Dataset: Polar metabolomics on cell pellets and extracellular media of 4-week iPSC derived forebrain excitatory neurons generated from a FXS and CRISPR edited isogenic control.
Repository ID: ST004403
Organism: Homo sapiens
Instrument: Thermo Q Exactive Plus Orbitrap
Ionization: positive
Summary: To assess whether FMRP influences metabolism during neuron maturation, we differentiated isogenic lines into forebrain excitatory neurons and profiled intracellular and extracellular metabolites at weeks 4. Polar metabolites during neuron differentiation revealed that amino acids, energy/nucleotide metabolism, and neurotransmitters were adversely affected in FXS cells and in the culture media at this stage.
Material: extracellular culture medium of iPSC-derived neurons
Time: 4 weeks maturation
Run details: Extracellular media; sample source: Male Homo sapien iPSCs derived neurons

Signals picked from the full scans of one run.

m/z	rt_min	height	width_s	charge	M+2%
235.996	9.13	1.4e5	17	-	-
143.118	9.13	6.1e4	79	-	-
159.100	9.13	4.7e4	35	-	-
148.116	9.13	4.2e4	16	-	-
71.069	9.13	3.5e4	17	-	-
146.027	9.16	1.6e5	25	-	-
581.130	9.16	1.3e5	12	-	-
325.113	9.16	1.2e5	29	-	-
388.028	9.16	9.4e4	26	-	-
132.056	9.16	4.9e4	23	-	-
383.077	9.16	4.3e4	14	-	-
144.982	9.18	6.9e5	12	1	-
345.090	9.18	2.7e5	10	-	-
142.948	9.18	5.6e4	29	-	-
168.102	9.18	5.1e4	30	-	-
111.069	9.20	1.0e5	14	-	-
452.021	9.20	6.4e4	10	-	-
234.054	9.20	6.3e4	16	-	-
289.977	9.20	5.2e4	13	-	-
280.040	9.23	3.1e5	24	-	-
228.171	9.23	8.1e4	115	-	-
284.995	9.23	5.2e4	12	-	-
185.184	9.23	5.2e4	43	-	-
241.031	9.25	6.0e5	12	-	-
455.038	9.25	5.7e5	22	1	-
192.033	9.25	3.4e5	25	-	-
263.013	9.25	1.5e5	13	-	-
214.082	9.25	7.9e4	12	-	-
450.101	9.25	7.4e4	17	-	-
258.046	9.25	6.3e4	23	-	-
474.070	9.25	6.0e4	9	-	-
153.077	9.25	5.9e4	9	-	-
164.092	9.25	4.9e4	16	-	-
173.165	9.25	4.0e4	20	-	-
332.109	9.28	4.2e5	33	1	-
249.045	9.28	3.9e5	12	-	-
649.068	9.28	1.9e5	16	-	-
471.013	9.28	1.7e5	20	-	-
235.092	9.28	1.3e5	13	-	-
289.151	9.28	7.8e4	7	-	-
110.068	9.28	7.7e4	17	-	-
665.045	9.28	7.3e4	17	-	-
259.190	9.28	6.2e4	42	-	-
213.094	9.28	4.3e4	23	-	-
118.089	9.28	3.7e4	7	-	-
114.094	9.28	3.3e4	14	-	-
433.044	9.30	3.5e5	20	-	-
315.050	9.30	7.0e4	20	-	-
308.097	9.30	6.4e4	6	-	-
243.027	9.30	5.7e4	9	-	-
115.051	9.30	4.8e4	35	-	-
205.086	9.30	4.3e4	14	-	-
135.117	9.30	4.2e4	10	-	-
429.279	9.30	4.1e4	14	-	-
254.988	9.32	3.7e5	23	-	-
271.027	9.32	1.0e5	12	-	-
198.025	9.32	9.0e4	24	-	-
165.051	9.32	8.0e4	29	-	-
400.244	9.32	6.7e4	55	-	-
428.021	9.32	5.4e4	17	-	-
150.066	9.32	5.4e4	37	-	-
114.105	9.32	5.3e4	53	-	-
195.088	9.32	4.2e4	14	-	-
314.269	9.32	3.9e4	17	-	-
142.026	9.35	4.7e5	14	-	-
671.063	9.35	1.5e5	19	-	-
260.071	9.35	1.4e5	26	-	-
402.015	9.35	8.7e4	11	-	-
110.076	9.35	8.6e4	17	-	-
179.093	9.35	5.9e4	7	-	-
650.070	9.35	5.6e4	12	-	-
380.032	9.35	5.6e4	9	-	-
286.958	9.35	5.5e4	13	-	-
115.070	9.35	4.1e4	14	-	-
112.089	9.35	3.4e4	13	-	-
411.062	9.37	4.5e5	19	1	13
164.008	9.37	3.1e5	13	-	-
241.985	9.37	1.0e5	13	-	-
434.046	9.37	1.0e5	20	-	-
220.005	9.37	8.0e4	20	-	-
865.092	9.37	7.6e4	12	-	-
627.085	9.37	6.1e4	14	-	-
148.080	9.37	5.3e4	20	-	-
156.060	9.37	5.1e4	10	-	-
223.169	9.37	4.6e4	10	-	-
427.039	9.40	2.4e5	20	-	-
185.990	9.40	1.9e5	14	-	-
111.069	9.40	1.3e5	16	-	-
167.154	9.40	7.5e4	92	-	-
274.023	9.40	6.8e4	22	-	-
179.030	9.40	5.4e4	20	-	-
687.035	9.40	5.0e4	16	-	-
536.165	9.40	5.0e4	35	-	-
115.088	9.40	4.9e4	32	-	-
709.514	9.40	4.8e4	29	-	-
161.092	9.40	4.4e4	43	-	-
156.088	9.42	7.8e4	40	-	-
221.003	9.42	7.5e4	17	-	-
150.091	9.42	5.5e4	19	-	-
163.087	9.42	4.5e4	23	-	-
449.021	9.44	1.6e5	19	-	-
156.090	9.44	9.6e4	17	-	-
351.041	9.44	9.0e4	19	-	-
263.124	9.44	6.5e4	7	-	-
152.107	9.44	5.5e4	40	-	-
178.098	9.44	4.7e4	17	-	-
365.207	9.44	3.4e4	7	-	-
232.140	9.47	3.5e5	10	-	-
113.071	9.47	2.9e5	19	-	-
708.510	9.47	7.9e4	114	-	-
258.110	9.47	6.8e4	23	-	-
156.056	9.47	6.7e4	13	-	-
218.103	9.47	6.3e4	22	-	-
75.094	9.47	6.3e4	30	-	-
239.128	9.47	5.1e4	32	-	-
215.158	9.47	4.6e4	19	-	-
311.269	9.47	4.5e4	32	-	-
187.144	9.47	4.5e4	49	-	-
148.116	9.47	4.2e4	17	-	-
217.032	9.49	2.0e5	14	-	-
190.098	9.49	1.1e5	32	-	-
149.107	9.49	9.4e4	35	-	-
164.092	9.49	5.7e4	13	-	-
133.076	9.49	4.8e4	23	-	-
117.139	9.49	4.6e4	30	-	-
147.076	9.52	6.3e5	14	-	-
358.972	9.52	1.8e5	13	-	-
190.107	9.52	1.8e5	40	-	-
294.118	9.52	9.8e4	26	-	-
356.022	9.52	8.9e4	13	-	-
553.002	9.52	8.2e4	10	-	-
531.021	9.52	7.2e4	9	-	-
336.990	9.52	6.9e4	12	-	-
262.103	9.52	6.7e4	10	-	-
186.149	9.52	6.3e4	68	-	-
176.092	9.52	6.2e4	69	-	-
232.118	9.52	5.2e4	17	-	-
121.084	9.52	4.8e4	22	-	-
206.190	9.52	4.7e4	14	-	-
314.996	9.52	4.5e4	9	-	-
337.179	9.52	4.3e4	14	-	-
197.129	9.52	4.1e4	14	-	-
212.165	9.52	4.0e4	12	-	-
144.982	9.54	6.9e5	13	-	-
298.059	9.54	1.3e5	17	-	-
434.955	9.54	8.9e4	12	-	-
188.128	9.54	7.5e4	53	-	-
189.123	9.54	5.4e4	33	-	-
150.058	9.54	4.1e4	14	-	-
223.075	9.56	2.1e5	13	-	-
378.004	9.56	8.8e4	10	-	-
246.061	9.56	8.1e4	9	-	-
412.973	9.56	6.3e4	9	-	-
71.069	9.56	5.2e4	32	-	-
120.102	9.56	4.3e4	37	-	-
372.000	9.56	4.3e4	7	-	-
398.232	9.56	3.9e4	12	-	-
83.050	9.56	3.7e4	19	-	-
264.071	9.59	2.1e5	10	-	-
304.064	9.59	1.5e5	10	-	-
280.169	9.59	8.8e4	48	-	-
326.046	9.59	6.1e4	6	-	-
168.069	9.59	5.0e4	22	-	-
478.931	9.59	4.9e4	10	-	-
341.054	9.59	4.5e4	7	-	-
153.091	9.59	3.5e4	14	-	-
319.072	9.61	1.2e5	10	-	-
178.035	9.61	6.1e4	29	-	-
112.089	9.61	3.3e4	10	-	-
252.071	9.64	9.1e4	12	-	-
268.104	9.64	8.6e4	72	-	-
153.077	9.64	5.8e4	9	-	-
154.134	9.64	4.8e4	16	-	-
185.184	9.64	4.5e4	9	-	-
221.074	9.64	4.0e4	20	-	-
379.916	9.66	1.2e5	30	-	-
322.873	9.66	1.0e5	58	-	-
132.115	9.66	7.9e4	17	-	-
240.925	9.66	5.5e4	49	-	-
286.237	9.66	4.6e4	27	-	-
142.948	9.68	7.0e5	16	-	-
104.111	9.68	1.3e5	12	-	-
357.934	9.68	1.0e5	26	-	-
440.824	9.68	6.4e4	23	-	-
316.866	9.68	5.5e4	40	-	-
212.106	9.68	5.5e4	68	-	-
110.097	9.68	5.3e4	87	-	-
104.114	9.68	5.2e4	10	-	-
149.096	9.68	4.8e4	20	-	-
195.113	9.68	4.1e4	9	-	-
226.180	9.68	4.1e4	20	-	-
158.922	9.71	1.1e5	65	-	-
402.840	9.71	6.3e4	20	-	-
122.060	9.71	5.9e4	79	-	-
365.207	9.71	4.6e4	7	-	-
290.269	9.71	4.2e4	14	-	-
300.984	9.73	1.6e5	39	-	-
382.865	9.73	1.3e5	29	-	-
105.104	9.73	1.0e5	12	-	-
309.093	9.73	8.6e4	10	-	-
358.876	9.73	7.2e4	23	-	-
200.165	9.73	4.5e4	33	-	-
300.892	9.76	2.1e5	59	-	-
278.910	9.76	9.0e4	33	-	-
458.848	9.76	5.8e4	23	-	-
161.092	9.76	5.5e4	22	-	-
316.961	9.76	5.4e4	19	-	-
234.149	9.76	5.0e4	10	-	-
73.065	9.76	4.7e4	13	-	-
82.014	9.76	4.6e4	19	-	-
232.170	9.76	3.7e4	17	-	-
94.066	9.78	2.6e5	7	-	-
380.858	9.78	1.2e5	23	-	-
167.118	9.78	7.9e4	62	-	-
209.154	9.78	5.1e4	7	-	-
205.086	9.78	4.6e4	26	-	-
367.065	9.78	4.3e4	7	-	-
159.100	9.78	4.2e4	6	-	-
399.890	9.78	4.1e4	10	-	-
439.882	9.78	3.7e4	7	-	-
309.973	9.80	5.5e4	11	-	-
182.118	9.80	3.6e4	9	-	-
81.045	9.83	4.3e5	10	-	-
198.028	9.83	6.8e4	6	-	-
117.139	9.83	3.9e4	10	-	-
114.105	9.83	3.3e4	7	-	-
203.007	9.85	3.1e5	61	-	-
183.975	9.85	2.5e5	66	-	-
140.071	9.85	6.6e4	89	-	-
94.046	9.85	5.8e4	7	-	-
166.123	9.85	4.6e4	16	-	-
236.899	9.85	4.5e4	9	-	-
83.062	9.85	3.8e4	11	-	-
137.082	9.88	1.8e5	11	-	-
280.984	9.88	4.0e4	13	-	-
94.066	9.90	4.4e5	13	-	-
262.907	9.90	4.2e5	61	-	-
239.106	9.90	2.8e5	7	-	-
283.122	9.90	2.7e5	99	-	-
268.111	9.90	2.5e5	30	-	-
265.097	9.90	2.5e5	30	-	-
112.040	9.90	1.0e5	9	-	-
265.083	9.90	8.6e4	11	-	-
150.091	9.90	5.7e4	32	-	-
265.155	9.90	5.2e4	16	-	-
314.269	9.90	4.2e4	13	-	-
124.938	9.90	4.1e4	13	-	-
264.973	9.90	4.0e4	11	-	-
266.109	9.92	4.3e5	20	-	-
175.098	9.92	1.1e5	27	-	-
123.092	9.92	1.0e5	37	-	-
105.045	9.92	9.4e4	157	-	-
181.097	9.92	6.2e4	107	-	-
280.162	9.92	5.4e4	32	-	-
183.113	9.92	5.3e4	75	-	-
127.062	9.92	4.5e4	26	-	-
145.047	9.92	4.2e4	11	-	-
265.139	9.95	6.3e5	14	1	-
265.126	9.95	2.8e5	26	-	-
265.123	9.95	2.5e5	29	-	-
309.129	9.95	1.9e5	17	-	-
265.093	9.95	9.4e4	26	-	-
122.076	9.95	8.7e4	16	-	-
484.116	9.95	8.1e4	13	-	-
287.121	9.95	6.5e4	10	-	-
85.040	9.95	6.2e4	37	-	-
198.128	9.95	5.4e4	33	-	-
184.133	9.95	4.5e4	11	-	-
213.094	9.95	4.1e4	9	-	-
212.165	9.95	4.0e4	17	-	-
120.973	9.95	3.9e4	11	-	-
81.045	9.97	5.8e5	13	-	-
123.067	9.97	1.1e5	27	-	-
150.066	9.97	9.1e4	29	-	-
247.129	9.97	6.2e4	7	-	-
181.108	9.97	6.1e4	42	-	-
160.116	9.97	4.3e4	19	-	-
139.098	9.99	6.5e5	24	-	-
104.071	9.99	5.4e5	10	-	-
126.066	9.99	3.3e5	32	-	-
351.151	9.99	2.6e5	11	-	-
164.082	9.99	1.1e5	37	-	-
96.056	9.99	8.7e4	26	-	-
142.098	9.99	6.6e4	35	-	-
142.061	9.99	5.5e4	35	-	-
96.064	9.99	4.0e4	16	-	-
139.018	10.02	5.8e5	23	-	-
98.097	10.02	4.7e5	210	-	-
163.098	10.02	4.7e5	29	-	-
154.098	10.02	1.9e5	29	-	-
99.092	10.02	1.6e5	32	-	-
123.069	10.02	1.4e5	27	-	-
180.904	10.02	1.2e5	39	-	-
340.884	10.02	1.0e5	53	-	-
193.108	10.02	9.9e4	26	-	-
165.113	10.02	8.2e4	24	-	-
242.999	10.02	7.9e4	49	-	-
74.095	10.02	7.6e4	22	-	-
165.102	10.02	7.2e4	104	-	-
297.916	10.02	6.8e4	55	-	-
239.932	10.02	6.0e4	26	-	-
196.108	10.02	5.4e4	16	-	-
106.053	10.02	5.4e4	19	-	-
261.952	10.02	5.0e4	19	-	-
185.165	10.02	4.8e4	26	-	-
204.087	10.02	3.7e4	11	-	-
278.881	10.04	1.0e5	49	-	-
98.080	10.04	7.9e4	20	-	-
191.093	10.04	7.9e4	26	-	-
161.082	10.04	7.4e4	17	-	-
137.065	10.04	4.6e4	24	-	-
130.106	10.04	3.7e4	11	-	-
149.082	10.07	2.3e5	32	-	-
218.984	10.07	1.4e5	56	-	-
103.087	10.07	1.2e5	29	-	-
156.071	10.07	9.3e4	16	-	-
72.045	10.07	9.2e4	104	-	-
188.093	10.07	6.5e4	14	-	-
180.113	10.07	6.5e4	30	-	-
163.087	10.07	4.4e4	22	-	-
389.345	10.07	4.2e4	10	-	-
401.897	10.07	3.3e4	9	-	-
140.082	10.09	7.3e5	32	-	-
142.948	10.09	7.2e5	33	-	-
87.056	10.09	1.7e5	24	-	-
150.103	10.09	1.4e5	19	-	-
148.087	10.09	1.4e5	37	-	-
128.082	10.09	1.4e5	36	-	-
179.093	10.09	1.3e5	30	-	-
154.990	10.09	9.9e4	14	-	-
303.921	10.09	9.6e4	35	-	-
281.939	10.09	9.3e4	46	-	-
156.083	10.09	8.4e4	13	-	-
189.113	10.09	6.0e4	27	-	-
141.077	10.09	5.7e4	19	-	-
165.071	10.09	5.5e4	41	-	-
172.112	10.09	4.1e4	11	-	-
290.269	10.09	4.1e4	17	-	-
326.280	10.09	3.8e4	16	-	-
73.077	10.11	5.8e5	30	-	-
101.071	10.11	4.3e5	27	-	-
138.066	10.11	2.9e5	23	-	-
137.082	10.11	2.6e5	19	-	-
166.098	10.11	1.6e5	35	-	-
141.066	10.11	1.6e5	43	-	-
167.093	10.11	1.4e5	27	-	-
141.102	10.11	1.3e5	46	-	-
170.092	10.11	1.0e5	21	-	-
99.067	10.11	1.0e5	20	-	-
121.076	10.11	1.0e5	55	-	-
164.093	10.11	8.6e4	35	-	-
153.077	10.11	8.4e4	26	-	-
177.113	10.11	8.2e4	26	-	-
162.103	10.11	6.8e4	23	-	-
144.077	10.11	6.6e4	33	-	-
120.102	10.11	6.6e4	32	-	-
200.128	10.11	6.2e4	29	-	-
187.108	10.11	5.7e4	80	-	-
125.090	10.11	5.6e4	20	-	-
216.123	10.11	5.5e4	16	-	-
155.093	10.11	5.3e4	23	-	-
184.108	10.11	5.2e4	23	-	-
205.155	10.11	5.1e4	11	-	-
160.181	10.11	4.8e4	26	-	-
83.050	10.11	4.8e4	19	-	-
113.071	10.14	5.4e5	32	-	-
99.056	10.14	4.7e5	29	-	-
136.087	10.14	3.8e5	30	-	-
152.082	10.14	2.4e5	26	-	-
102.067	10.14	1.2e5	26	-	-
84.056	10.14	1.1e5	32	-	-
126.103	10.14	1.0e5	27	-	-
82.066	10.14	9.4e4	35	-	-
108.056	10.14	8.8e4	33	-	-
168.113	10.14	8.3e4	36	-	-
128.090	10.14	7.4e4	13	-	-
137.107	10.14	7.4e4	91	-	-
178.098	10.14	7.2e4	36	-	-
133.076	10.14	7.0e4	37	-	-
135.067	10.14	6.9e4	27	-	-
165.077	10.14	6.2e4	32	-	-
187.098	10.14	6.1e4	20	-	-
185.128	10.14	6.1e4	33	-	-
164.107	10.14	5.2e4	26	-	-
260.011	10.14	4.9e4	24	-	-
154.061	10.14	4.8e4	26	-	-
112.051	10.16	1.5e5	42	-	-
195.088	10.16	6.0e4	27	-	-
114.105	10.16	4.9e4	33	-	-
236.899	10.16	4.9e4	12	-	-
105.070	10.16	4.9e4	10	-	-
365.207	10.16	4.5e4	12	-	-
427.095	10.19	5.5e5	12	1	-
449.077	10.19	2.3e5	10	-	-
244.033	10.19	8.0e4	48	-	-
115.051	10.19	7.0e4	77	-	-
148.060	10.19	6.3e4	7	-	-
471.059	10.19	5.7e4	9	-	-
354.036	10.19	5.1e4	26	-	-
71.069	10.19	4.3e4	22	-	-
